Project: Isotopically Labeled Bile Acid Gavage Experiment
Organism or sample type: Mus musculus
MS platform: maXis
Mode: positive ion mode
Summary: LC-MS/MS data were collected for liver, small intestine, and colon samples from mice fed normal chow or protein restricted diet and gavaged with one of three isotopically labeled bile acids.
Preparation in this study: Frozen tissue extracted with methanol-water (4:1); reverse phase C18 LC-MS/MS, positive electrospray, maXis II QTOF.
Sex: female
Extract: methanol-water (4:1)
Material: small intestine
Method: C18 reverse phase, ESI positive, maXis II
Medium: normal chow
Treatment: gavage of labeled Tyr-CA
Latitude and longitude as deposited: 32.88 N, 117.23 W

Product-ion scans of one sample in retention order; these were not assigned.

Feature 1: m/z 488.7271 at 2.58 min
        MZ     RA (%)
   112.086          9
   120.080        100
   121.085          9
   175.121         10
   177.104          9
   191.117          8
   205.095         10
   255.143         35
   256.143          9
   272.172         17
   276.135          8
   288.082         15
   326.181         12
   343.209         21

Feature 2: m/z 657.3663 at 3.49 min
        MZ     RA (%)
   115.085          2
   500.754          3
   657.367        100

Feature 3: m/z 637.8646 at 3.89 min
        MZ     RA (%)
    86.096         28
   159.090         17
   171.147         13
   175.116         11
   199.145         14
   199.180         92
   200.185         10
   213.165          9
   227.176        100
   228.179         15
   284.140         13
   326.246         52
   344.188          9
   397.317         13

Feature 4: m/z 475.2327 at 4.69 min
        MZ     RA (%)
   113.024          8
   131.087          9
   143.084          5
   145.100         19
   157.102         11
   171.116        100
   172.121         10
   183.115          9
   184.122          6
   197.132          4
   253.193          8
   254.199          4
   299.201         58
   300.204         14

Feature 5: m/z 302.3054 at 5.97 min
        MZ     RA (%)
    88.074          8
   102.092          5
   106.086         10
   270.282          6
   284.293         18
   302.306        100

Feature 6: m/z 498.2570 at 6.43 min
        MZ     RA (%)
    86.096          3
   104.107         20
   124.999          5
   184.073        100
   185.076          6
   258.109          3
   313.273          6
   478.329          6
   496.340         20

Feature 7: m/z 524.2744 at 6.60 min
        MZ     RA (%)
    86.096          3
   104.106         22
   124.999          5
   184.073        100
   185.076          6
   258.110          3
   339.290          4
   504.344          4
   522.355         21

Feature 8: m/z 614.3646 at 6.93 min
        MZ     RA (%)
   122.060         20
   140.070         14
   158.080         39
   176.091         20
   220.036         13
   276.063          4
   294.072          5
   341.305        100
   342.307         33
   343.307          7
   542.325         19
   543.324          5
   560.334         23
   561.340          7

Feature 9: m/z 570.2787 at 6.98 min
        MZ     RA (%)
    90.976          4
   123.037          5
   124.937         10
   184.071          9
   216.985          5
   237.106          4
   251.122          5
   341.307          6
   465.236         75
   466.244          8
   467.235          8
   483.244        100
   484.249         17
   570.277         12

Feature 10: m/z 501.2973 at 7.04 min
        MZ     RA (%)
   120.965          4
   145.996          4
   164.008          4
   176.991          6
   195.001         26
   341.305         60
   342.311         12
   381.297          6
   385.185          3
   443.250         12
   461.263        100
   462.265         14

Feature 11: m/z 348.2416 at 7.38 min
        MZ     RA (%)
   112.027          8
   121.101          7
   131.001         38
   135.116          6
   149.011         27
   167.022          7
   223.047         17
   230.134          7
   293.179         62
   294.182         11
   311.189        100
   312.191         19
   329.200         60
   330.204         10

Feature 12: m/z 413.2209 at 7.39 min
        MZ     RA (%)
   119.087          3
   123.040          3
   137.054          2
   209.076          5
   237.109          3
   293.178         49
   294.183         14
   297.173          3
   311.189        100
   312.190         16
   313.198          8
   329.199         60
   330.208          7
   411.194          3

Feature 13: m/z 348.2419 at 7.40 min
        MZ     RA (%)
    81.069          6
    97.100          5
   121.033          5
   131.001         39
   149.012         24
   167.023          7
   223.047         15
   230.132          7
   293.178         59
   294.181         13
   311.189        100
   312.190         17
   329.199         56
   330.203         10

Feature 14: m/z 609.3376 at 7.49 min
        MZ     RA (%)
   158.964          2
   200.953          3
   220.932          2
   309.243          2
   607.336          6
   609.339        100

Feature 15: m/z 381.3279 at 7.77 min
        MZ     RA (%)
    79.053         10
    93.070         11
    95.084         11
   107.085         13
   121.099         10
   129.048         14
   131.084         11
   145.041         15
   177.165         10
   271.241         14
   289.250         19
   347.291         10
   363.323         17
   381.328        100

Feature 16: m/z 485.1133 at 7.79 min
        MZ     RA (%)
   123.040          3
   485.112        100

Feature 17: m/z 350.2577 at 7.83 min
        MZ     RA (%)
    93.021         13
   112.028         67
   112.990          8
   121.033         29
   131.002         86
   149.011         69
   167.020         19
   223.048         63
   224.050         14
   295.194         55
   313.204         63
   314.211         17
   331.215        100
   332.218         16

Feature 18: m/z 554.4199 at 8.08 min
        MZ     RA (%)
   112.028         13
   131.000         13
   149.012          9
   207.132         17
   223.047         13
   244.150         47
   321.210         33
   339.221         53
   339.289         10
   340.222         12
   357.230         19
   376.273        100
   376.775         54
   377.276         14

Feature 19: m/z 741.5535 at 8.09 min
        MZ     RA (%)
   247.242         39
   265.254         88
   337.182         33
   339.291         71
   355.192         67
   379.281         60
   380.283         71
   381.290         72
   382.292         30
   383.761         24
   410.220         23
   411.218         59
   413.220        100
   415.218         33

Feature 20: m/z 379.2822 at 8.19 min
        MZ     RA (%)
   111.039         60
   127.030         33
   129.047        100
   145.041         42
   347.285         23
   363.317         59
   365.300         41
   377.182         44

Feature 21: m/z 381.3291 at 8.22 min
        MZ     RA (%)
   111.036          7
   127.031          6
   129.046         17
   135.114          4
   145.042         18
   149.052          5
   193.082          9
   363.319         16
   381.329        100

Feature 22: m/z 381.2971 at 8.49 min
        MZ     RA (%)
   129.046         32
   145.041         22
   157.014         23
   170.995         31
   174.989         52
   176.985         23
   185.010         46
   187.005         24
   189.006         45
   191.000         27
   195.066         23
   199.027         31
   201.021         24
   381.294        100

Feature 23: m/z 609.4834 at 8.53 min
        MZ     RA (%)
   123.041          4
   200.953          3
   327.226        100
   328.228         17
   329.236          4

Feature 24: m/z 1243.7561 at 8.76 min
        MZ     RA (%)
   126.054          4
   138.056          3
   144.065          3
   186.075         24
   187.077          3
   204.086         51
   205.091          7
   226.950          3
   264.270          3
   366.139        100
   367.140         20
   368.144          4
   518.496          3
   536.503          7

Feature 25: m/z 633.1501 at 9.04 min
        MZ     RA (%)
    90.976          2
   113.059          1
   123.041          1
   158.961          3
   175.032          1
   181.084          1
   223.064          2
   226.950          8
   294.865          1
   299.061          1
   355.070          1
   357.073          2
   631.485          1
   633.151        100

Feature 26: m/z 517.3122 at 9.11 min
        MZ     RA (%)
    90.977         10
   123.042          3
   137.059          2
   193.082          2
   242.847          3
   449.323        100
   450.325         30
   451.331          4
   515.368          4

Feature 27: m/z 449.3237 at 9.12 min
        MZ     RA (%)
    97.102          7
   167.065          6
   184.888         19
   223.095          7
   226.950          6
   339.290         18
   361.264         10
   447.223          8
   447.382          6
   449.323        100

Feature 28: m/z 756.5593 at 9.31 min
        MZ     RA (%)
   184.073          3
   226.951          1
   502.337          1
   756.560        100

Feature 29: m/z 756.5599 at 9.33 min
        MZ     RA (%)
   184.073          2
   576.495          1
   756.560        100

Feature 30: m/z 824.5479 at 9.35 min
        MZ     RA (%)
   146.980          3
   158.963          3
   184.071         11
   200.954          3
   216.924          4
   226.950          9
   237.107          3
   352.897          3
   488.871          3
   756.557        100
   757.562         39
   758.570         13
   779.545          3
   821.552          3

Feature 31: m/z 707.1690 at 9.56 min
        MZ     RA (%)
    90.976          4
   158.964          8
   200.952         27
   216.923          5
   226.951         11
   232.912          4
   242.939          3
   310.928          3
   335.180          3
   368.890          5
   385.177          3
   705.521          3
   707.171        100

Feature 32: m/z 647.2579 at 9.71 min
        MZ     RA (%)
   142.937         24
   156.991          2
   164.920        100
   166.916          5
   226.952          3
   232.907         38
   511.281          5

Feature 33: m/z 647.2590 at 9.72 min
        MZ     RA (%)
   142.939         21
   164.920        100
   166.914          4
   200.952          2
   213.929          3
   226.951          2
   232.907         33
   511.286          2
   645.498          2

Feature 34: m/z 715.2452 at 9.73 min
        MZ     RA (%)
   142.939         20
   144.936          3
   158.965          5
   164.919        100
   166.922          4
   200.952          7
   216.920          4
   226.950          6
   232.907         86
   234.901          4
   300.894         10
   310.930          4
   647.261          4
   713.366          4

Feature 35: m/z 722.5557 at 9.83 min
        MZ     RA (%)
   137.057          2
   158.963          1
   164.919          1
   184.073         17
   185.075          1
   200.952          3
   216.922          3
   226.952          5
   243.940          1
   310.928          1
   539.518          1
   557.529          2
   685.433          1
   722.554        100

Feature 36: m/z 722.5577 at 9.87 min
        MZ     RA (%)
   158.964          9
   174.953          8
   181.083          9
   184.073        100
   185.074         12
   200.951         12
   216.922          9
   226.951         33
   310.925          9
   539.526         33
   540.526         11
   557.536         11
   685.440         13
   722.549         22

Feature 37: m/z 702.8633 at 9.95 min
        MZ     RA (%)
    90.975          5
   123.041          4
   158.964         24
   164.921          5
   184.073          6
   200.951          8
   216.924          4
   223.093          3
   226.950        100
   265.106          3
   294.941          3
   362.926         21
   363.931          3
   430.914          9

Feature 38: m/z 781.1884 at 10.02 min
        MZ     RA (%)
   123.045          4
   146.981          7
   158.964         13
   164.919          8
   184.073         22
   200.952         15
   216.923         11
   226.951         39
   232.913          5
   243.942          4
   310.929          5
   601.523          6
   645.490          7
   781.185        100

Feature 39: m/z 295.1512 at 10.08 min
        MZ     RA (%)
    90.976        100
   123.042         10
   123.080          6
   158.964         25
   179.066         16
   181.084          7
   205.082          6
   226.948          6
   235.092          5
   237.108         22

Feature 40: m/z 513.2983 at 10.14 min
        MZ     RA (%)
    90.975          9
   123.041         11
   128.953          6
   137.059          8
   142.938        100
   144.932          7
   149.056          7
   158.963         11
   165.057          5
   175.033          9
   181.086          6
   226.951         11
   256.263         15
   283.262         19

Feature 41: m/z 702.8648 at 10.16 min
        MZ     RA (%)
    90.977         14
   158.964         46
   177.090          3
   200.951          6
   216.923         10
   218.917          3
   221.113          3
   226.951        100
   227.955          3
   294.936          8
   362.926         22
   363.930          3
   430.910          6
   569.390          5

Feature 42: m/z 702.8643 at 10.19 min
        MZ     RA (%)
    90.976          5
   123.041          4
   137.057          5
   158.963         24
   164.919          3
   200.951          8
   216.920          6
   223.094          3
   226.951        100
   294.936          5
   305.098          3
   362.927         17
   430.913          3
   699.987          2

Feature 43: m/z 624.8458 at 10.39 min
        MZ     RA (%)
    80.947          3
    90.976          7
   123.042          3
   158.964         13
   200.951          6
   216.922         20
   218.918          6
   226.950         33
   393.970          3
   476.002          4
   477.990          5
   540.006         12
   622.029        100
   623.029         18

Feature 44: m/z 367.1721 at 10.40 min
        MZ     RA (%)
    90.976         35
   121.063         75
   123.041        100
   162.997         84
   163.073         29
   165.050         68
   179.066         94
   179.104         33
   231.096         29
   235.094         32
   249.110         38
   277.139         42
   301.176         28
   307.151         32

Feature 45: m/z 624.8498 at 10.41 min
        MZ     RA (%)
    90.975          7
   123.040          2
   158.963         15
   200.951          5
   216.921         21
   218.918          6
   226.951         33
   352.899          4
   393.973          2
   475.993          3
   477.990          4
   540.002         10
   622.029        100
   623.033         18

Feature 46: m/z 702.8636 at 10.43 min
        MZ     RA (%)
    90.977          9
   123.041          4
   158.964         20
   200.953          4
   216.922          6
   218.923          4
   226.951        100
   227.958          4
   294.940          6
   362.927         11
   430.915          6
   645.373          3
   671.384         21
   672.385          6

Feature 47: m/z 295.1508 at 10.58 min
        MZ     RA (%)
    90.977        100
   123.042          7
   158.964         45
   159.968          4
   179.065         31
   195.096          7
   226.950         11
   235.093          5
   237.112         14
   293.130          5
   293.179          4
   295.155          5

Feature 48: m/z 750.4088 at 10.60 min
        MZ     RA (%)
   216.923          5
   226.952          7
   709.381        100
   710.384         49
   711.382         52
   712.386         18
   713.385          3

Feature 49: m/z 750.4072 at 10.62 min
        MZ     RA (%)
   216.922          4
   226.951          4
   709.380        100
   710.384         46
   711.381         55
   712.383         18
   713.387          3

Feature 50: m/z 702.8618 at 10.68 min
        MZ     RA (%)
    90.977          6
   158.963         18
   193.082          2
   216.921          6
   226.951        100
   227.952          3
   294.937          4
   362.925         14
   430.910          4

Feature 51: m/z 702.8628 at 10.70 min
        MZ     RA (%)
    90.976          6
   123.040          2
   158.963         32
   226.951        100
   227.953          3
   228.956          3
   294.938          3
   298.970          2
   362.925         13
   430.912          6

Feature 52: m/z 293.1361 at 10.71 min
        MZ     RA (%)
    90.976        100
   123.041          6
   158.961         36
   163.070          4
   179.067         15
   223.091          7
   226.951         11
   235.091          5
   235.129          7
   237.109         11
   291.160          6

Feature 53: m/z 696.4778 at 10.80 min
        MZ     RA (%)
   158.963          2
   216.923          3
   218.918          3
   226.950          5
   439.318          2
   560.502        100
   561.506         34
   562.509          7
   675.602          6
   676.613          3
   693.615         30
   694.617         17

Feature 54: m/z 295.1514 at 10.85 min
        MZ     RA (%)
    90.977        100
   123.041          4
   158.964         34
   161.015          3
   179.068         14
   195.102          3
   221.119          5
   226.950          9
   235.097          4
   237.111         10
   238.111          4
   293.132          5
   293.173          4
   295.153         10

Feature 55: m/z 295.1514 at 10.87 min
        MZ     RA (%)
    90.976        100
   123.040          4
   158.963         34
   165.089          5
   179.067         15
   226.949          8
   235.092          8
   237.108          9
   249.108          4
   293.133         13
   295.150          7

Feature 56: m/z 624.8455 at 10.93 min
        MZ     RA (%)
    90.977         10
   137.056          4
   158.963         26
   200.952          9
   216.922         31
   218.921          7
   226.951         51
   352.896         10
   475.997          4
   477.989          5
   540.003         12
   558.017          5
   622.029        100
   623.030         16

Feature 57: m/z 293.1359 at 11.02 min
        MZ     RA (%)
    90.976        100
   123.042          4
   158.964         28
   163.075          4
   165.054          4
   179.067          9
   195.097          4
   226.949          8
   235.097          4
   236.095          5
   237.110         11
   291.119          4
   291.150          7

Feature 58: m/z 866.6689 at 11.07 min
        MZ     RA (%)
   158.963          1
   200.954          1
   216.923          1
   226.951          5
   326.898          1
   336.928          1
   352.896          1
   362.923          1
   430.911          1
   866.670        100

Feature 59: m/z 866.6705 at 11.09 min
        MZ     RA (%)
    90.976          1
   158.963          3
   175.033          1
   200.950          2
   216.920          1
   218.919          1
   226.951          8
   309.128          1
   326.895          1
   336.930          1
   362.923          2
   420.879          1
   430.913          1
   866.672        100

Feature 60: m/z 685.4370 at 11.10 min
        MZ     RA (%)
    80.948          3
    90.976          5
   137.057          3
   158.964          8
   181.083          3
   200.951          3
   206.890          3
   216.924         14
   218.923          4
   226.951         28
   237.107          4
   253.106          4
   683.639          4
   685.437        100

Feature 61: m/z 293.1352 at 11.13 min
        MZ     RA (%)
    90.976        100
   123.042          6
   158.963         34
   179.067         13
   218.188          4
   221.076          3
   226.952          7
   235.095          6
   237.108         15
   291.120          3
   291.156          3
   293.138          7

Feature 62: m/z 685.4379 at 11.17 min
        MZ     RA (%)
    90.976          5
   123.042          6
   158.963          9
   179.066          4
   181.083          6
   200.952          4
   216.921         20
   218.918          7
   226.951         27
   352.898          5
   354.894          4
   683.437          3
   683.613          4
   685.439        100

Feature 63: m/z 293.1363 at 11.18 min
        MZ     RA (%)
    90.976        100
   158.963         40
   179.067         11
   195.100          6
   218.193          3
   226.952          7
   235.095         11
   237.108         16
   274.195          5
   291.153          6
   293.134          7

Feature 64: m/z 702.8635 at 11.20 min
        MZ     RA (%)
    90.976          7
   158.963         24
   200.953          2
   209.080          3
   216.923          4
   226.951        100
   227.952          4
   228.955          2
   294.938          7
   362.924         17
   430.912          6

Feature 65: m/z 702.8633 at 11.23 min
        MZ     RA (%)
    90.976          4
   158.963         16
   226.951        100
   227.952          2
   294.939          4
   362.926         13
   430.914          6

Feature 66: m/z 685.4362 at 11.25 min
        MZ     RA (%)
   216.923          1
   685.436        100

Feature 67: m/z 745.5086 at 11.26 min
        MZ     RA (%)
    83.060        100
    84.061          3
   158.964          9
   200.952         28
   216.922          6
   226.952         22
   270.977          4
   336.925         13
   404.915          6
   508.419          4
   685.438         19
   686.435         10
   687.435          4
   709.373          6

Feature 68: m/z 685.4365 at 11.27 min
        MZ     RA (%)
   685.436        100

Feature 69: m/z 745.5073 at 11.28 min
        MZ     RA (%)
    83.060        100
    84.063          6
   158.963          4
   200.952         30
   205.042          3
   216.919          4
   226.950         21
   336.926         15
   362.927          4
   404.917          5
   508.417          4
   685.440         17
   686.436          8
   709.383          9

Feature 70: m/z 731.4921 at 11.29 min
        MZ     RA (%)
   158.965          7
   200.955          3
   209.080          3
   226.950         14
   256.961          2
   686.439         21
   687.442        100
   688.447         21
   689.448          3

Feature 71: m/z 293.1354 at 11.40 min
        MZ     RA (%)
    90.976        100
   123.042          7
   158.963         36
   179.066         18
   179.102          5
   218.187          5
   226.955          7
   235.095          7
   237.108         13
   291.131          6
   291.157          5
   293.134          7

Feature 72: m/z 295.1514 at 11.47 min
        MZ     RA (%)
    90.976        100
   123.041          4
   158.964         23
   161.019          3
   179.068         12
   195.099          4
   226.950          6
   235.095          3
   235.129          4
   237.110         14
   293.131          3
   293.174          6
   295.149          7

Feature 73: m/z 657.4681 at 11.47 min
        MZ     RA (%)
    90.976          6
   123.039          6
   158.965         13
   181.081          6
   216.921          4
   223.097          4
   226.950         13
   295.151          5
   588.531         78
   589.481        100
   589.528         25
   590.481         29
   590.542          6
   591.486          4

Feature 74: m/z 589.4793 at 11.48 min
        MZ     RA (%)
    90.976         20
   123.041         38
   158.965         20
   163.070         17
   179.063         23
   181.081         20
   197.080         20
   200.950         25
   209.077         18
   216.922         21
   226.950         45
   329.156         16
   587.545        100
   589.474         70

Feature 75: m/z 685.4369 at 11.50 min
        MZ     RA (%)
    90.976          3
   123.041          2
   158.963          3
   181.082          2
   209.082          1
   216.922          2
   226.951          5
   339.290          1
   615.496         56
   616.499         23
   617.503          6
   683.609          1
   685.435        100

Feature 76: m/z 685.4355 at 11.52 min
        MZ     RA (%)
    90.977          3
   123.042          3
   158.964          3
   200.954          2
   209.076          2
   216.921          5
   218.920          2
   226.950          7
   615.496         24
   616.499         11
   617.500          1
   683.316          1
   683.602          1
   685.436        100

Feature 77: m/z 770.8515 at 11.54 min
        MZ     RA (%)
    90.977          4
   158.964         14
   197.078          2
   226.950        100
   227.954          4
   228.956          2
   294.939          8
   362.926         25
   363.928          2
   430.912         15
   498.904          2

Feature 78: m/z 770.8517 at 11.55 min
        MZ     RA (%)
    90.976          5
   123.039          2
   158.963         16
   216.922          2
   226.951        100
   227.957          5
   294.938          5
   362.926         22
   430.913         13
   498.902          2
   767.666          2

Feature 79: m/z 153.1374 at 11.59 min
        MZ     RA (%)
    96.081          9
    98.082          4
   109.075          3
   110.068          3
   111.091          4
   112.097          3
   123.096          3
   125.105         10
   151.130          4
   153.137        100

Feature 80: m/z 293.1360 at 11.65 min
        MZ     RA (%)
    90.976        100
   123.039          4
   158.963         37
   179.067          9
   226.950         11
   235.129          4
   237.108          9
   291.158          5

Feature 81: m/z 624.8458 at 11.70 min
        MZ     RA (%)
    90.976          4
   123.041          4
   158.964         21
   193.081          4
   200.954          8
   216.922         35
   218.920         11
   226.951         66
   227.954          5
   352.894          6
   477.980          5
   540.004         15
   622.029        100
   623.035         15

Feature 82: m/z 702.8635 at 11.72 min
        MZ     RA (%)
    90.976          8
   158.963         21
   226.951        100
   227.953          2
   228.955          2
   294.939          7
   362.924         16
   430.911          5

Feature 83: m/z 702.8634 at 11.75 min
        MZ     RA (%)
    90.976          5
   158.963         22
   226.951        100
   227.953          3
   294.940          5
   362.925         14
   430.912          6

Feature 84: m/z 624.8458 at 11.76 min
        MZ     RA (%)
    90.977          7
   158.963         25
   200.952         11
   216.922         33
   218.921         11
   226.951         51
   237.109          4
   267.125          4
   352.895          6
   393.968          5
   540.007          7
   558.018          4
   622.029        100
   623.031         19

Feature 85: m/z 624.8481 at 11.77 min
        MZ     RA (%)
    80.947          4
   123.041          9
   158.964         24
   181.081          5
   200.954          6
   216.925         23
   218.921         11
   226.950         53
   237.109          4
   352.896          4
   540.007         12
   558.017          4
   622.029        100
   623.029         13

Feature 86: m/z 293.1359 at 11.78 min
        MZ     RA (%)
    90.976        100
   123.042          5
   137.053          3
   158.963         32
   179.069         13
   226.951          7
   235.096          8
   235.136          5
   237.110         15
   291.116          3
   291.166          4
   293.132          8

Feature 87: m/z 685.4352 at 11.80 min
        MZ     RA (%)
    90.976          3
   123.041          3
   158.963          4
   195.098          1
   200.952          2
   209.079          3
   216.922          4
   218.921          3
   221.115          2
   226.951         14
   265.102          2
   343.222          2
   362.925          2
   685.436        100

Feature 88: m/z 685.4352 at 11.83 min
        MZ     RA (%)
   137.058          2
   158.963          6
   181.083          2
   197.078          2
   200.950          3
   216.920          6
   218.921          3
   226.952         17
   237.110          3
   267.121          2
   437.193          2
   683.601          2
   683.636          2
   685.436        100

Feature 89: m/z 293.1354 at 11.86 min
        MZ     RA (%)
    90.976        100
   123.042          3
   158.963         36
   179.066         12
   221.115          5
   226.944          5
   235.093          5
   237.108         11
   291.154          7

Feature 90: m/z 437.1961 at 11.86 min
        MZ     RA (%)
   123.041         28
   137.057          9
   162.996         27
   175.036         11
   179.067          6
   193.083         11
   195.104          7
   209.079         15
   221.113          7
   230.983          7
   237.113          6
   251.123          9
   435.201          7
   437.194        100

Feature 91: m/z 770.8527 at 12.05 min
        MZ     RA (%)
    90.976          4
   158.963         17
   200.952          5
   216.923          6
   226.951        100
   227.952          4
   294.940          5
   311.145          2
   336.926          3
   362.926         24
   430.913         11
   498.901          3
   767.668          2
